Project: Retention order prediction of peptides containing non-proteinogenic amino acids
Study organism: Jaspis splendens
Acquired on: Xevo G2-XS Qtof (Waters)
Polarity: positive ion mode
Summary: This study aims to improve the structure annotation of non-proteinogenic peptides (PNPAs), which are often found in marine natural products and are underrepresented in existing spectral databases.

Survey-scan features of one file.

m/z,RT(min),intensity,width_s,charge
930.558,9.61,9.5e2,1,-
1535.331,9.61,9.3e2,4,-
207.173,9.61,8.6e2,1,-
203.179,9.61,1.5e3,4,1
1535.492,9.61,7.7e2,2,-
426.380,9.61,5.5e3,12,1
443.388,9.61,4.7e3,13,-
1209.876,9.61,1.9e3,6,-
1047.820,9.61,1.3e3,8,-
795.957,9.61,8.5e2,6,-
750.486,9.62,3.0e3,8,-
606.443,9.62,1.6e3,11,-
1091.597,9.62,9.6e2,3,-
407.367,9.62,1.6e4,12,1
444.391,9.62,1.7e3,10,-
1180.206,9.62,8.3e2,6,-
1535.647,9.62,7.0e2,1,-
351.305,9.62,6.9e2,4,1
325.113,9.62,3.6e3,11,-
1533.986,9.62,1.6e3,7,-
404.707,9.62,1.1e3,1,-
1534.497,9.62,9.3e2,1,2
569.422,9.62,6.8e2,1,-
769.497,9.62,8.2e2,2,1
1535.668,9.62,7.9e2,2,-
885.775,9.62,7.0e2,2,-
605.441,9.63,3.7e3,11,-
1210.877,9.63,1.5e3,8,-
1535.997,9.63,1.1e3,7,-
786.451,9.63,9.9e2,4,-
1151.741,9.63,7.1e2,4,1
109.101,9.63,7.1e2,2,-
145.053,9.63,6.9e2,1,-
217.194,9.63,1.8e3,7,-
749.483,9.63,6.2e3,12,-
409.375,9.63,1.4e3,5,-
207.173,9.63,9.4e2,1,-
1048.830,9.63,8.9e2,5,-
786.950,9.63,7.0e2,1,-
1092.599,9.63,6.8e2,2,-
403.707,9.64,2.4e3,11,-
751.491,9.64,9.6e2,2,-
487.162,9.64,6.7e2,3,-
1178.686,9.64,7.3e2,1,2
1534.336,9.64,6.8e2,1,-
99.511,9.64,6.7e2,2,-
145.049,9.64,6.9e2,2,-
786.960,9.65,1.0e3,1,-
795.950,9.65,7.3e2,1,-
207.176,9.65,8.3e2,3,-
111.019,9.66,6.7e2,1,-
403.707,9.66,2.1e3,2,-
404.703,9.66,1.1e3,5,-
795.451,9.66,7.0e2,2,-
109.101,9.66,6.8e2,1,-
399.325,9.66,8.1e2,5,-
786.447,9.67,7.1e2,2,2
1179.708,9.67,6.8e2,2,1
90.506,9.67,6.7e2,1,-
191.177,9.67,7.1e2,3,-
432.722,9.67,6.9e2,1,-
768.502,9.70,7.9e2,1,-
403.708,9.71,1.5e3,1,-
111.020,9.74,1.2e3,5,-
111.026,9.77,7.0e2,1,-
248.179,9.81,8.8e2,1,-
427.355,9.83,8.5e2,1,-
410.346,9.83,1.0e3,1,-
111.024,9.83,1.4e3,1,-
90.506,9.84,8.8e2,5,-
139.986,9.85,7.7e2,4,-
249.182,9.85,8.1e2,6,-
111.020,9.89,1.9e3,3,-
99.511,9.89,1.1e3,2,-
207.175,9.91,9.1e2,3,-
139.986,9.92,7.2e2,1,-
205.160,9.92,2.3e3,4,-
427.356,9.92,9.9e2,6,-
437.341,9.92,6.0e3,13,1
410.349,9.93,1.7e3,8,-
207.173,9.93,9.9e2,2,-
291.250,9.95,9.5e2,5,-
205.158,9.95,2.5e3,12,1
99.512,9.95,9.9e2,5,-
90.506,9.95,8.5e2,2,-
249.182,9.95,8.3e2,2,-
335.277,9.96,9.3e2,2,-
473.362,9.96,6.1e3,12,-
438.343,9.96,2.1e3,5,-
455.351,9.96,8.7e3,12,-
427.357,9.96,1.2e3,4,-
521.833,9.96,7.1e2,3,-
207.175,9.97,8.6e2,1,-
456.354,9.97,3.3e3,12,-
474.365,9.97,2.4e3,11,-
335.281,9.97,8.1e2,1,-
409.346,9.97,4.8e3,12,-
291.253,9.97,8.4e2,1,-
90.507,9.99,9.6e2,3,-
248.176,9.99,1.6e3,13,-
139.988,10.00,7.7e2,4,-
335.279,10.01,7.4e2,1,1
182.960,10.01,8.4e2,2,-
90.506,10.03,9.7e2,2,-
112.021,10.04,7.6e2,1,-
410.348,10.05,7.9e2,2,-
456.357,10.07,8.5e2,1,-
99.516,10.07,6.8e2,1,-
112.017,10.15,8.2e2,3,-
90.507,10.15,1.2e3,4,-
182.961,10.16,7.9e2,4,-
99.513,10.20,8.7e2,2,-
112.018,10.20,9.8e2,2,-
112.024,10.22,9.2e2,1,-
90.507,10.24,1.1e3,2,-
111.029,10.24,8.2e2,1,-
99.517,10.24,7.2e2,1,-
99.511,10.25,1.0e3,3,-
90.509,10.27,1.2e3,1,-
111.020,10.28,2.7e3,12,-
99.514,10.29,1.4e3,1,-
182.959,10.29,7.3e2,3,-
111.026,10.30,8.5e2,1,-
99.510,10.30,6.8e2,1,-
182.961,10.31,7.6e2,7,1
112.024,10.32,6.9e2,1,-
112.019,10.33,9.7e2,1,-
182.963,10.39,7.6e2,1,-
90.506,10.39,1.1e3,3,-
111.020,10.41,4.4e3,5,-
91.503,10.41,8.0e2,4,-
90.507,10.43,1.5e3,3,-
111.028,10.45,9.2e2,1,-
99.518,10.46,9.0e2,2,-
112.018,10.47,1.7e3,7,-
90.508,10.48,1.6e3,1,-
182.962,10.55,1.0e3,13,-
100.510,10.58,7.0e2,4,-
184.985,10.61,7.4e2,4,-
184.990,10.62,8.4e2,1,-
111.029,10.62,8.8e2,1,-
90.507,10.63,2.0e3,5,-
85.076,10.64,7.1e2,1,-
90.512,10.64,1.6e3,1,-
111.020,10.65,4.0e3,9,-
111.521,10.65,7.1e2,1,-
243.886,10.65,6.6e2,1,-
143.958,10.65,7.8e2,4,-
184.984,10.66,8.2e2,5,-
99.512,10.66,1.9e3,6,-
112.018,10.66,2.1e3,5,-
182.960,10.66,1.1e3,3,-
139.988,10.66,7.4e2,1,-
91.505,10.68,1.2e3,2,-
182.962,10.68,1.2e3,4,-
223.987,10.68,7.5e2,4,-
91.507,10.69,7.2e2,1,-
90.505,10.71,9.6e2,1,-
112.016,10.71,8.8e2,2,-
111.021,10.74,1.3e3,3,-
403.231,10.79,7.7e2,4,-
111.020,10.88,1.2e3,3,-
283.263,10.88,1.6e3,6,-
267.268,10.89,1.7e3,3,-
512.415,10.90,6.7e2,3,-
90.507,10.90,7.0e2,0,-
638.604,10.90,1.5e3,2,1
283.261,10.94,1.2e3,5,-
267.269,10.94,1.7e3,3,-
102.095,10.94,6.9e2,1,-
666.641,10.94,9.5e2,2,-
445.119,10.94,8.7e2,1,-
255.229,10.94,6.8e2,1,-
255.232,10.94,7.9e2,1,-
147.931,10.96,6.7e2,2,-
352.319,10.97,8.1e2,1,-
283.266,10.98,8.9e2,2,-
85.076,10.99,3.1e3,10,-
85.082,11.02,8.6e2,2,-
267.269,11.02,7.7e2,1,-
101.071,11.04,3.0e3,14,-
102.091,11.05,8.1e2,5,-
315.252,11.10,1.1e3,2,-
256.263,11.13,1.7e3,2,1
371.099,11.18,8.6e2,2,1
282.279,11.18,1.1e3,3,-
102.092,11.18,6.7e2,4,-
102.095,11.22,7.5e2,2,-
271.275,11.25,1.7e3,2,-
272.279,11.25,6.7e2,1,-
85.081,11.26,7.7e2,1,-
88.077,11.26,7.2e2,1,-
271.268,11.28,9.8e2,1,-
834.194,11.34,7.6e2,2,1
102.090,11.36,8.0e2,4,-
833.680,11.46,7.5e2,3,-
102.093,11.48,6.9e2,1,-
834.189,11.50,7.8e2,1,-
85.083,11.50,7.7e2,1,-
102.093,11.52,9.7e2,1,-
